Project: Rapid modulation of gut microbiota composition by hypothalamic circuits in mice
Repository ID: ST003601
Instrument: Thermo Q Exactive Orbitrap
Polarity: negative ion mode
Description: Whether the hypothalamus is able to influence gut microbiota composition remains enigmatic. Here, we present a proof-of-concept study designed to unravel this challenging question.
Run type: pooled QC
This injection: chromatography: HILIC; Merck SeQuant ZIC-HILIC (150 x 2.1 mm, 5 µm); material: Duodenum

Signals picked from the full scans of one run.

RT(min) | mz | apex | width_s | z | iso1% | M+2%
9.01 | 381.2142 | 1.1e5 | 23 | - | - | -
9.01 | 112.9892 | 9.8e4 | 26 | - | - | -
9.01 | 328.1879 | 9.5e4 | 26 | - | - | -
9.01 | 260.0884 | 9.1e4 | 16 | - | - | -
9.01 | 141.9249 | 6.3e4 | 39 | - | - | -
9.07 | 338.1489 | 4.0e5 | 16 | - | - | -
9.07 | 480.3057 | 3.9e5 | 13 | - | - | -
9.07 | 194.0135 | 1.6e5 | 16 | - | - | -
9.12 | 528.2852 | 8.9e5 | 10 | - | - | -
9.12 | 154.0587 | 3.4e5 | 13 | - | - | -
9.12 | 500.2717 | 2.7e5 | 13 | - | - | -
9.12 | 91.0279 | 2.3e5 | 35 | - | - | -
9.12 | 552.2833 | 1.5e5 | 26 | - | - | -
9.12 | 340.1460 | 1.3e5 | 19 | - | - | -
9.12 | 350.1096 | 9.9e4 | 26 | - | - | -
9.12 | 125.9301 | 7.4e4 | 97 | - | - | -
9.12 | 356.1576 | 5.6e4 | 13 | - | - | -
9.18 | 181.0727 | 6.2e5 | 13 | - | - | -
9.18 | 80.9725 | 3.9e5 | 23 | - | - | -
9.18 | 284.1613 | 1.1e5 | 26 | - | - | -
9.18 | 320.1382 | 7.0e4 | 26 | - | - | -
9.23 | 134.8959 | 6.1e5 | 52 | - | - | -
9.23 | 316.1878 | 5.2e5 | 26 | - | - | -
9.23 | 155.8668 | 3.8e5 | 13 | - | - | -
9.23 | 207.8370 | 1.8e5 | 13 | - | - | -
9.23 | 205.8404 | 1.7e5 | 16 | - | - | -
9.23 | 135.8959 | 8.1e4 | 32 | - | - | -
9.23 | 134.0501 | 4.3e4 | 23 | - | - | -
9.28 | 242.0518 | 4.4e5 | 16 | - | - | -
9.28 | 288.9749 | 3.0e5 | 16 | - | - | -
9.28 | 80.9946 | 1.9e5 | 32 | - | - | -
9.28 | 136.8928 | 1.8e5 | 58 | - | - | -
9.28 | 92.9287 | 1.6e5 | 48 | - | - | -
9.28 | 82.9524 | 7.4e4 | 29 | - | - | -
9.28 | 196.9740 | 4.8e4 | 16 | - | - | -
9.34 | 259.1297 | 9.0e5 | 26 | 1 | 16 | -
9.34 | 74.9404 | 7.7e5 | 19 | - | - | -
9.34 | 301.9824 | 7.5e5 | 19 | - | - | -
9.34 | 250.9763 | 6.2e5 | 19 | - | - | -
9.34 | 246.9823 | 5.8e5 | 19 | - | - | -
9.34 | 161.0467 | 4.0e5 | 13 | - | - | -
9.34 | 299.9852 | 3.7e5 | 19 | - | - | -
9.34 | 354.9857 | 3.6e5 | 19 | - | - | -
9.34 | 317.0645 | 2.6e5 | 26 | - | - | -
9.34 | 305.9766 | 2.4e5 | 19 | - | - | -
9.34 | 517.9885 | 2.2e5 | 19 | - | - | -
9.34 | 515.9915 | 2.2e5 | 19 | - | - | -
9.34 | 466.9830 | 2.2e5 | 19 | - | - | -
9.34 | 295.1065 | 2.0e5 | 22 | - | - | -
9.34 | 513.9945 | 1.7e5 | 19 | - | - | -
9.34 | 80.9556 | 1.6e5 | 23 | - | - | -
9.34 | 352.9883 | 1.3e5 | 13 | - | - | -
9.34 | 293.0101 | 1.2e5 | 19 | - | - | -
9.34 | 519.9858 | 1.1e5 | 13 | - | - | -
9.34 | 269.1253 | 1.1e5 | 13 | - | - | -
9.34 | 80.9803 | 1.0e5 | 13 | - | - | -
9.34 | 405.9919 | 4.4e4 | 13 | - | - | -
9.39 | 106.9239 | 6.9e5 | 19 | - | - | -
9.39 | 108.9211 | 6.8e5 | 19 | - | - | -
9.39 | 223.0859 | 6.7e5 | 26 | - | - | -
9.39 | 303.9796 | 6.5e5 | 19 | - | - | -
9.39 | 462.9891 | 6.2e5 | 19 | 1 | 29 | 83
9.39 | 460.9920 | 5.1e5 | 19 | - | - | -
9.39 | 91.9674 | 4.8e5 | 23 | - | - | -
9.39 | 199.9710 | 4.2e5 | 19 | - | - | -
9.39 | 127.9447 | 4.1e5 | 19 | - | - | -
9.39 | 330.4811 | 4.1e5 | 13 | - | - | -
9.39 | 328.4843 | 4.1e5 | 19 | - | - | -
9.39 | 185.0230 | 3.8e5 | 29 | - | - | -
9.39 | 356.9828 | 3.4e5 | 19 | - | - | -
9.39 | 327.4854 | 2.7e5 | 13 | - | - | -
9.39 | 409.9864 | 2.6e5 | 19 | - | - | -
9.39 | 178.9505 | 2.5e5 | 19 | - | - | -
9.39 | 110.9182 | 2.3e5 | 19 | - | - | -
9.39 | 331.4794 | 2.2e5 | 19 | - | - | -
9.39 | 407.9896 | 1.9e5 | 16 | - | - | -
9.39 | 252.9733 | 1.9e5 | 19 | - | - | -
9.39 | 358.9802 | 1.7e5 | 19 | - | - | -
9.39 | 176.9534 | 1.6e5 | 19 | - | - | -
9.39 | 458.9952 | 1.6e5 | 19 | - | - | -
9.39 | 411.9834 | 1.5e5 | 19 | - | - | -
9.39 | 302.9804 | 1.3e5 | 16 | - | - | -
9.39 | 357.9813 | 1.3e5 | 16 | - | - | -
9.39 | 231.9530 | 1.1e5 | 13 | - | - | -
9.39 | 332.4782 | 1.1e5 | 16 | - | - | -
9.39 | 187.0202 | 1.0e5 | 52 | - | - | -
9.39 | 490.4877 | 9.3e4 | 19 | - | - | -
9.39 | 236.9296 | 9.1e4 | 19 | - | - | -
9.39 | 597.4927 | 9.0e4 | 13 | - | - | -
9.39 | 389.2465 | 8.6e4 | 29 | - | - | -
9.39 | 166.0651 | 8.0e4 | 42 | - | - | -
9.39 | 353.9869 | 7.9e4 | 19 | - | - | -
9.39 | 381.4867 | 7.5e4 | 16 | - | - | -
9.39 | 570.9911 | 4.5e4 | 16 | - | - | -
9.44 | 80.9778 | 6.9e5 | 26 | - | - | -
9.44 | 329.4829 | 5.0e5 | 19 | - | - | -
9.44 | 355.9839 | 2.6e5 | 13 | - | - | -
9.44 | 225.0830 | 2.4e5 | 29 | - | - | -
9.44 | 84.9766 | 2.1e5 | 26 | - | - | -
9.44 | 287.0078 | 2.0e5 | 16 | - | - | -
9.44 | 80.9951 | 1.8e5 | 26 | - | - | -
9.44 | 80.9562 | 1.7e5 | 22 | - | - | -
9.44 | 125.0024 | 9.7e4 | 45 | - | - | -
9.44 | 180.9476 | 9.7e4 | 16 | - | - | -
9.44 | 489.4884 | 9.6e4 | 16 | - | - | -
9.44 | 382.4857 | 7.5e4 | 16 | - | - | -
9.44 | 268.9011 | 5.1e4 | 19 | - | - | -
9.44 | 141.9740 | 3.9e4 | 16 | - | - | -
9.50 | 409.1860 | 6.7e5 | 16 | 1 | 19 | 30
9.50 | 373.2092 | 6.1e5 | 16 | 1 | 19 | -
9.50 | 258.1092 | 6.1e5 | 13 | - | - | -
9.50 | 257.0698 | 4.5e5 | 13 | - | - | -
9.50 | 153.8697 | 4.3e5 | 39 | - | - | -
9.50 | 209.9349 | 2.0e5 | 32 | - | - | -
9.50 | 286.9116 | 1.8e5 | 32 | - | - | -
9.50 | 259.0664 | 1.7e5 | 10 | - | - | -
9.50 | 172.8433 | 1.5e5 | 10 | - | - | -
9.50 | 432.1922 | 8.9e4 | 19 | - | - | -
9.55 | 68.9958 | 6.3e5 | 13 | - | - | -
9.55 | 411.1475 | 4.8e5 | 10 | - | - | -
9.55 | 415.2200 | 4.1e5 | 13 | - | - | -
9.55 | 454.2666 | 2.6e5 | 10 | - | - | -
9.55 | 198.8092 | 2.4e5 | 32 | - | - | -
9.55 | 361.0910 | 2.1e5 | 19 | - | - | -
9.55 | 168.9821 | 1.6e5 | 32 | - | - | -
9.55 | 355.1990 | 1.5e5 | 29 | - | - | -
9.55 | 244.9853 | 1.3e5 | 35 | - | - | -
9.55 | 94.9259 | 1.2e5 | 35 | - | - | -
9.55 | 177.9139 | 1.2e5 | 19 | - | - | -
9.55 | 524.2490 | 8.9e4 | 23 | - | - | -
9.55 | 205.0360 | 8.5e4 | 74 | - | - | -
9.55 | 152.9875 | 7.7e4 | 19 | - | - | -
9.60 | 221.9033 | 7.8e5 | 19 | - | - | -
9.60 | 116.0730 | 6.3e5 | 13 | - | - | -
9.60 | 178.9782 | 5.0e5 | 61 | - | - | -
9.60 | 338.1489 | 4.6e5 | 19 | - | - | -
9.60 | 414.2358 | 3.7e5 | 10 | - | - | -
9.60 | 145.0154 | 3.3e5 | 29 | - | - | -
9.60 | 387.2251 | 3.3e5 | 16 | - | - | -
9.60 | 145.0518 | 3.2e5 | 23 | - | - | -
9.60 | 211.0021 | 3.2e5 | 19 | - | - | -
9.60 | 200.9554 | 3.1e5 | 45 | - | - | -
9.60 | 320.1288 | 3.1e5 | 23 | - | - | -
9.60 | 344.1832 | 2.9e5 | 13 | - | - | -
9.60 | 83.0256 | 2.9e5 | 61 | - | - | -
9.60 | 444.2460 | 2.8e5 | 19 | - | - | -
9.60 | 147.0311 | 2.6e5 | 32 | - | - | -
9.60 | 154.9998 | 2.4e5 | 29 | - | - | -
9.60 | 84.9912 | 2.4e5 | 67 | - | - | -
9.60 | 191.0206 | 2.4e5 | 29 | - | - | -
9.60 | 99.0096 | 2.3e5 | 32 | - | - | -
9.60 | 480.2223 | 2.1e5 | 16 | - | - | -
9.60 | 423.2010 | 1.8e5 | 13 | - | - | -
9.60 | 356.1054 | 1.7e5 | 13 | - | - | -
9.60 | 450.2124 | 1.7e5 | 13 | - | - | -
9.60 | 494.2377 | 1.6e5 | 13 | - | - | -
9.60 | 88.9886 | 1.5e5 | 48 | - | - | -
9.60 | 340.1463 | 1.5e5 | 13 | - | - | -
9.60 | 458.2616 | 1.4e5 | 32 | - | - | -
9.60 | 498.2910 | 1.4e5 | 13 | - | - | -
9.60 | 130.9312 | 1.4e5 | 67 | - | - | -
9.60 | 125.0005 | 1.3e5 | 26 | - | - | -
9.60 | 170.8719 | 1.3e5 | 26 | - | - | -
9.60 | 82.9545 | 1.2e5 | 38 | - | - | -
9.60 | 96.0099 | 1.2e5 | 70 | - | - | -
9.60 | 212.9992 | 1.1e5 | 19 | - | - | -
9.60 | 84.0096 | 1.1e5 | 36 | - | - | -
9.60 | 116.0367 | 9.8e4 | 42 | - | - | -
9.60 | 174.0136 | 8.8e4 | 35 | - | - | -
9.60 | 168.8374 | 5.2e4 | 26 | - | - | -
9.66 | 385.2093 | 8.7e5 | 13 | - | - | -
9.66 | 245.1143 | 8.2e5 | 19 | - | - | -
9.66 | 128.9343 | 7.5e5 | 67 | - | - | -
9.66 | 229.9976 | 6.9e5 | 67 | 1 | 18 | -
9.66 | 459.2457 | 5.5e5 | 16 | - | - | -
9.66 | 403.2200 | 4.8e5 | 10 | - | - | -
9.66 | 133.0104 | 4.6e5 | 57 | - | - | -
9.66 | 144.9930 | 4.5e5 | 32 | - | - | -
9.66 | 439.1967 | 3.9e5 | 10 | - | - | -
9.66 | 91.0274 | 3.0e5 | 61 | - | - | -
9.66 | 223.9006 | 2.8e5 | 23 | - | - | -
9.66 | 162.9835 | 2.4e5 | 54 | - | - | -
9.66 | 194.9893 | 1.8e5 | 32 | - | - | -
9.66 | 453.2118 | 1.7e5 | 16 | - | - | -
9.66 | 429.2355 | 1.6e5 | 13 | - | - | -
9.66 | 348.1240 | 1.5e5 | 13 | - | - | -
9.66 | 72.9933 | 1.2e5 | 70 | - | - | -
9.66 | 248.9219 | 1.1e5 | 16 | - | - | -
9.66 | 175.0032 | 1.1e5 | 35 | - | - | -
9.66 | 107.9951 | 9.6e4 | 42 | - | - | -
9.66 | 133.0568 | 8.8e4 | 29 | - | - | -
9.66 | 170.8342 | 8.7e4 | 23 | - | - | -
9.66 | 486.2561 | 8.7e4 | 26 | - | - | -
9.66 | 133.0068 | 8.6e4 | 32 | - | - | -
9.66 | 158.0833 | 7.4e4 | 23 | - | - | -
9.66 | 63.9926 | 6.6e4 | 67 | - | - | -
9.66 | 161.0103 | 6.3e4 | 67 | - | - | -
9.66 | 160.8981 | 6.3e4 | 16 | - | - | -
9.66 | 84.9518 | 6.1e4 | 26 | - | - | -
9.66 | 84.9436 | 5.9e4 | 64 | - | - | -
